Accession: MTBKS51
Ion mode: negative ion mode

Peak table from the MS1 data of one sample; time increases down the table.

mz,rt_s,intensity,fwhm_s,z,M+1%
751.394,400,1.0e1,4,-,-
183.014,400,1.4e1,9,-,-
102.953,401,3.0e1,3,-,-
190.929,401,1.3e1,3,-,-
545.342,401,1.0e1,4,-,-
218.875,401,9.1e0,7,-,-
469.792,401,6.1e0,8,-,-
603.331,401,4.0e1,6,-,-
444.132,401,3.7e1,6,-,-
162.985,401,2.0e1,6,-,-
677.129,401,1.7e1,3,-,-
179.105,401,7.1e0,4,-,-
197.114,402,3.0e0,3,-,-
167.878,402,4.1e0,5,-,-
144.928,403,1.2e1,5,-,-
165.918,403,3.0e0,4,-,-
663.315,404,5.1e0,6,-,-
146.938,404,2.1e1,3,-,-
178.978,405,1.3e1,4,-,-
678.139,405,1.2e1,3,-,-
503.309,405,4.5e0,3,-,-
206.971,406,2.6e1,3,-,-
134.987,406,1.0e1,6,-,-
127.874,406,7.1e0,4,-,-
599.302,406,4.1e0,6,-,-
101.940,406,1.0e1,3,-,-
144.923,408,1.5e1,13,-,-
102.949,408,3.1e1,16,-,-
117.932,408,1.8e1,4,-,-
103.923,408,1.6e1,7,-,-
145.929,409,1.6e1,4,-,-
837.343,409,5.7e0,4,-,-
677.133,410,1.5e1,3,-,-
178.976,410,1.3e1,3,-,-
146.940,410,2.2e1,5,-,-
113.929,410,4.1e0,4,-,-
173.872,411,1.6e1,12,-,-
134.899,412,9.1e0,10,-,-
188.865,412,5.1e0,5,-,-
744.236,412,5.1e0,5,-,-
100.931,413,2.1e1,9,-,-
793.377,413,5.1e0,3,-,-
112.983,414,8.1e0,7,-,-
118.993,414,7.9e0,3,-,-
603.333,415,2.1e1,3,-,-
270.867,415,5.1e0,5,-,-
837.369,415,4.1e0,6,-,-
134.992,416,1.1e1,4,-,-
101.932,416,8.1e0,4,-,-
114.935,416,6.6e0,3,-,-
161.903,416,6.1e0,4,-,-
188.850,416,5.1e0,3,-,-
263.862,416,4.3e0,7,-,-
206.975,417,2.6e1,11,-,-
118.924,417,7.1e0,4,-,-
183.017,418,1.5e1,4,-,-
162.890,418,5.1e0,6,-,-
105.937,418,4.1e0,5,-,-
218.865,418,8.1e0,4,-,-
604.341,419,6.1e0,3,-,-
103.921,419,1.7e1,19,-,-
125.933,420,1.2e1,5,-,-
147.897,420,7.1e0,6,-,-
693.327,420,3.0e0,4,-,-
144.926,421,1.4e1,4,-,-
227.880,421,3.0e0,5,-,-
158.892,421,3.0e0,5,-,-
145.931,422,2.2e1,12,-,-
114.933,422,8.6e0,5,-,-
110.949,422,5.1e0,8,-,-
151.923,422,5.1e0,3,-,-
146.938,423,1.7e1,4,-,-
134.896,423,9.6e0,2,-,-
118.995,423,9.1e0,11,-,-
162.986,424,1.8e1,6,-,-
101.929,425,7.1e0,4,-,-
479.126,425,5.1e0,3,-,-
125.933,425,1.2e1,6,-,-
114.942,426,1.0e1,6,-,-
171.929,426,7.1e0,4,-,-
134.987,426,1.1e1,3,-,-
112.991,426,7.1e0,5,-,-
101.938,427,9.1e0,3,-,-
172.874,427,8.0e0,4,-,-
134.896,427,6.7e0,3,-,-
130.892,427,4.1e0,5,-,-
137.009,428,4.8e1,83,-,-
162.986,428,1.7e1,5,-,-
677.144,428,1.4e1,4,-,-
206.974,429,2.9e1,22,-,-
190.878,429,6.1e0,4,-,-
173.871,430,2.0e1,13,-,-
169.880,430,6.1e0,4,-,-
190.927,430,1.2e1,5,-,-
112.984,430,1.0e1,4,-,-
144.924,431,2.2e1,12,-,-
135.901,432,6.1e0,4,-,-
925.399,432,4.1e0,3,-,-
183.014,433,1.8e1,12,-,-
114.937,433,1.2e1,5,-,-
118.940,433,6.1e0,5,-,-
178.980,435,1.5e1,19,-,-
118.996,435,1.0e1,7,-,-
117.930,435,2.4e1,23,-,-
195.908,436,3.0e0,4,-,-
101.940,437,1.3e1,9,-,-
187.979,437,6.1e0,4,-,-
162.983,437,2.1e1,8,-,-
134.988,437,1.6e1,4,-,-
125.930,437,1.2e1,4,-,-
217.866,437,9.1e0,6,-,-
172.867,437,8.1e0,3,-,-
515.265,438,7.1e0,3,-,-
225.902,438,5.1e0,4,-,-
631.299,438,3.0e0,6,-,-
137.010,438,3.6e1,8,-,-
173.872,438,2.2e1,2,-,-
103.920,439,1.7e1,12,-,-
162.890,439,5.1e0,3,-,-
117.927,440,2.3e1,8,-,-
134.893,440,8.1e0,4,-,-
123.897,440,4.1e0,6,-,-
100.932,441,2.5e1,22,-,-
146.937,442,2.0e1,15,-,-
125.874,442,1.2e1,5,-,-
561.326,442,6.1e0,4,-,-
112.982,443,8.1e0,4,-,-
118.929,443,5.5e0,7,-,-
262.864,444,1.4e1,5,-,-
218.873,444,1.3e1,4,-,-
137.012,445,4.1e1,6,-,-
128.936,445,5.1e0,7,-,-
134.898,446,1.0e1,4,-,-
114.935,447,1.1e1,5,-,-
135.901,447,9.1e0,5,-,-
113.925,447,5.1e0,6,-,-
134.985,448,1.8e1,5,-,-
174.876,448,1.5e1,3,-,-
352.850,448,1.1e1,10,-,-
183.008,448,1.2e1,5,-,-
127.946,448,5.1e0,4,-,-
206.972,449,2.9e1,21,-,-
100.935,449,3.0e1,2,-,-
272.792,449,6.1e0,5,-,-
144.922,450,1.6e1,3,-,-
134.989,450,1.4e1,9,-,-
103.921,450,1.3e1,3,-,-
173.871,452,1.5e1,3,-,-
134.892,452,9.7e0,4,-,-
549.101,452,5.1e0,4,-,-
145.933,452,1.8e1,13,-,-
103.925,453,1.6e1,4,-,-
101.936,453,1.0e1,6,-,-
135.903,453,9.1e0,2,-,-
144.929,453,2.9e1,4,-,-
183.014,453,1.3e1,4,-,-
137.008,454,4.4e1,18,-,-
601.274,454,6.1e0,5,-,-
147.885,454,5.1e0,5,-,-
178.974,455,1.0e1,3,-,-
128.931,456,4.1e0,3,-,-
183.018,456,1.1e1,4,-,-
225.896,456,1.0e1,5,-,-
162.936,456,5.1e0,5,-,-
102.950,457,4.1e1,99,-,-
146.939,457,2.3e1,10,-,-
118.924,457,7.1e0,3,-,-
601.274,457,6.1e0,5,-,-
172.864,458,9.1e0,3,-,-
180.902,458,8.9e0,6,-,-
173.876,459,2.1e1,7,-,-
134.989,459,1.7e1,7,-,-
118.992,459,9.1e0,5,-,-
129.931,460,6.1e0,6,-,-
144.923,461,2.9e1,11,-,-
190.922,461,1.4e1,7,-,-
178.979,461,1.3e1,4,-,-
218.872,461,1.3e1,3,-,-
576.063,461,8.1e0,3,-,-
145.929,461,1.8e1,9,-,-
677.113,462,1.4e1,4,-,-
110.950,463,6.1e0,4,-,-
155.865,463,5.1e0,4,-,-
118.929,465,7.1e0,6,-,-
125.881,465,1.0e1,6,-,-
117.931,466,2.8e1,11,-,-
187.853,466,1.2e1,5,-,-
229.013,466,7.2e0,4,-,-
173.871,467,1.7e1,3,-,-
112.984,468,8.1e0,6,-,-
143.992,468,4.1e0,6,-,-
118.993,468,1.0e1,4,-,-
125.875,468,1.0e1,7,-,-
165.905,468,7.1e0,6,-,-
114.934,469,1.4e1,5,-,-
125.930,469,1.7e1,11,-,-
178.978,469,1.5e1,4,-,-
215.867,469,4.1e0,4,-,-
103.922,470,1.7e1,11,-,-
174.879,470,1.6e1,5,-,-
127.940,470,7.1e0,5,-,-
171.925,470,5.1e0,5,-,-
100.956,470,6.6e0,5,-,-
199.853,470,5.4e0,7,-,-
352.846,471,1.7e1,3,-,-
172.872,471,9.1e0,3,-,-
174.884,472,1.2e1,5,-,-
183.014,472,1.8e1,12,-,-
134.990,472,1.5e1,15,-,-
677.116,472,4.1e0,5,-,-
101.938,473,1.3e1,12,-,-
190.927,473,1.1e1,8,-,-
206.973,473,3.1e1,9,-,-
145.932,473,2.3e1,17,-,-
562.092,473,8.1e0,5,-,-
425.105,473,5.1e0,6,-,-
190.878,475,5.1e0,9,-,-
165.912,475,5.1e0,6,-,-
162.978,477,1.6e1,5,-,-
114.937,477,1.5e1,11,-,-
159.980,477,3.0e0,8,-,-
144.924,477,2.3e1,8,-,-
187.852,478,7.9e0,3,-,-
134.987,479,1.5e1,7,-,-
535.102,479,6.1e0,4,-,-
272.789,479,5.1e0,3,-,-
563.107,479,4.5e1,2,-,-
564.103,480,1.6e1,5,-,-
173.871,480,1.9e1,7,-,-
112.988,480,1.1e1,2,-,-
534.124,481,1.6e1,5,-,-
178.973,481,8.1e0,6,-,-
562.101,482,4.3e1,12,-,-
146.940,482,2.0e1,24,-,-
517.095,482,1.3e1,5,-,-
469.772,482,9.1e0,12,-,-
127.938,483,9.1e0,4,-,-
146.955,483,8.4e0,5,-,-
123.904,483,5.1e0,4,-,-
103.921,484,2.4e1,4,1,12
137.009,484,4.3e1,50,-,-
144.875,484,5.1e0,3,-,-
617.029,485,5.1e0,5,-,-
173.874,485,2.4e1,5,-,-
110.955,485,5.1e0,2,-,-
206.976,486,2.7e1,5,-,-
135.904,486,9.1e0,8,-,-
117.930,487,2.6e1,16,-,-
235.924,487,9.1e0,5,-,-
425.109,487,5.1e0,7,-,-
218.871,488,1.5e1,9,-,-
178.976,488,1.4e1,8,-,-
144.922,489,2.7e1,5,-,-
145.934,489,2.1e1,3,-,-
118.930,489,8.1e0,5,-,-
187.984,489,7.1e0,5,-,-
134.897,489,1.2e1,4,-,-
563.098,490,2.4e1,11,-,-
100.934,490,3.4e1,27,-,-
174.880,490,1.1e1,5,-,-
118.994,491,1.0e1,4,-,-
557.293,491,7.1e0,5,-,-
127.872,491,4.1e0,7,-,-
206.974,491,3.4e1,3,-,-
262.859,491,1.4e1,10,-,-
134.990,492,1.2e1,8,-,-
104.930,492,6.1e0,6,-,-
100.933,493,3.5e1,3,-,-
145.930,493,2.2e1,3,-,-
125.878,493,9.4e0,4,-,-
634.032,493,7.1e0,5,-,-
152.898,493,3.0e0,4,-,-
101.936,493,1.3e1,8,-,-
112.987,493,1.0e1,3,-,-
113.938,493,6.0e0,5,-,-
125.929,494,2.0e1,17,-,-
173.874,494,1.9e1,5,-,-
129.936,495,5.1e0,5,-,-
134.893,495,1.6e1,6,-,-
162.987,496,2.2e1,2,-,-
511.241,497,1.1e1,3,-,-
199.847,497,7.4e0,4,-,-
136.889,497,4.1e0,3,-,-
176.855,497,3.5e0,4,-,-
114.936,497,1.7e1,10,-,-
190.933,497,1.1e1,8,-,-
144.883,497,4.1e0,5,-,-
165.901,498,8.1e0,4,-,-
142.889,499,3.0e0,5,-,-
144.922,499,2.4e1,5,-,-
134.989,500,1.0e1,5,-,-
117.929,501,2.5e1,8,-,-
126.932,501,6.1e0,8,-,-
145.930,502,2.6e1,14,-,-
103.921,502,2.0e1,8,-,-
112.983,502,7.1e0,5,-,-
101.937,502,9.1e0,3,-,-
118.993,502,7.1e0,9,-,-
144.926,503,2.5e1,11,-,-
173.872,504,1.7e1,9,-,-
172.869,504,1.1e1,3,-,-
118.932,505,1.3e1,7,-,-
134.991,505,1.3e1,2,-,-
143.992,505,5.1e0,4,-,-
206.975,506,3.7e1,4,-,-
187.985,506,9.6e0,4,-,-
178.979,506,1.6e1,4,-,-
355.026,506,9.1e0,8,-,-
174.881,508,1.3e1,6,-,-
103.944,508,4.1e0,4,-,-
190.927,508,1.3e1,7,-,-
188.856,508,7.1e0,9,-,-
206.973,509,3.5e1,9,-,-
576.123,509,7.1e0,6,-,-
183.016,509,1.3e1,12,-,-
118.927,510,1.0e1,3,-,-
112.993,510,4.1e0,5,-,-
146.941,510,2.1e1,6,-,-
145.934,510,1.9e1,4,-,-
162.985,510,1.6e1,5,-,-
235.924,511,1.0e1,8,-,-
114.937,511,1.4e1,8,-,-
352.863,511,8.1e0,11,-,-
187.855,512,1.8e1,3,-,-
115.922,513,5.8e1,74,-,-
187.974,515,9.1e0,4,-,-
137.903,516,5.1e0,7,-,-
379.763,516,5.1e0,6,-,-
112.987,517,9.1e0,6,-,-
190.866,517,3.1e0,3,-,-
162.988,517,1.4e1,3,-,-
125.876,518,7.5e0,4,-,-
105.931,518,4.1e0,6,-,-
145.932,519,2.5e1,9,-,-
648.139,519,7.1e0,4,-,-
235.922,519,7.1e0,5,-,-
172.866,520,1.1e1,6,-,-
128.937,520,4.1e0,3,-,-
178.981,521,1.3e1,6,-,-
101.943,521,9.5e0,4,-,-
118.937,522,1.2e1,6,-,-
134.992,523,1.2e1,4,-,-
183.016,523,1.1e1,5,-,-
105.935,523,4.1e0,5,-,-
112.989,524,9.1e0,4,-,-
117.932,524,2.8e1,5,-,-
146.935,525,2.0e1,5,-,-
576.110,525,9.1e0,4,-,-
104.930,525,5.1e0,4,-,-
125.929,525,2.3e1,13,-,-
172.862,526,9.1e0,4,-,-
103.921,526,2.2e1,15,-,-
162.984,526,2.0e1,10,-,-
118.929,526,9.1e0,4,-,-
151.925,526,6.1e0,5,-,-
134.992,527,1.3e1,4,-,-
118.013,527,7.1e0,5,-,-
114.937,528,2.1e1,26,-,-
217.860,528,9.1e0,4,-,-
178.981,529,1.5e1,10,-,-
135.903,529,6.7e0,6,-,-
206.975,529,2.6e1,5,-,-
118.995,529,1.1e1,10,-,-
102.949,530,3.8e1,42,-,-
117.929,530,3.1e1,14,-,-
144.923,530,3.1e1,27,-,-
173.870,530,1.3e1,8,-,-
101.943,530,1.2e1,4,-,-
189.864,531,6.1e0,4,-,-
145.935,531,2.2e1,6,-,-
178.975,531,1.5e1,5,-,-
143.989,532,5.1e0,4,-,-
183.017,533,1.3e1,7,-,-
188.855,533,6.1e0,4,-,-
110.953,533,5.7e0,3,-,-
174.877,533,1.5e1,7,-,-
101.937,533,1.3e1,5,-,-
352.851,533,7.1e0,5,-,-
126.929,533,6.1e0,4,-,-
112.987,534,1.3e1,5,-,-
146.940,534,2.6e1,3,-,-
262.867,534,1.0e1,5,-,-
130.891,534,7.3e0,4,-,-
288.786,534,5.1e0,4,-,-
145.932,535,2.2e1,9,-,-
134.897,535,1.3e1,6,-,-
217.862,535,1.2e1,4,-,-
447.147,535,1.0e1,4,-,-
380.789,535,3.0e0,4,-,-
162.982,535,1.7e1,6,-,-
173.939,537,1.1e1,3,-,-
134.988,537,1.4e1,12,-,-
485.094,537,7.1e0,5,-,-
528.090,538,3.1e1,3,-,-
502.104,538,1.9e1,6,-,-
368.980,538,9.1e0,5,-,-
792.937,538,1.3e1,3,-,-
486.086,538,1.3e1,2,-,-
511.096,539,3.7e1,9,-,-
187.977,539,1.1e1,4,-,-
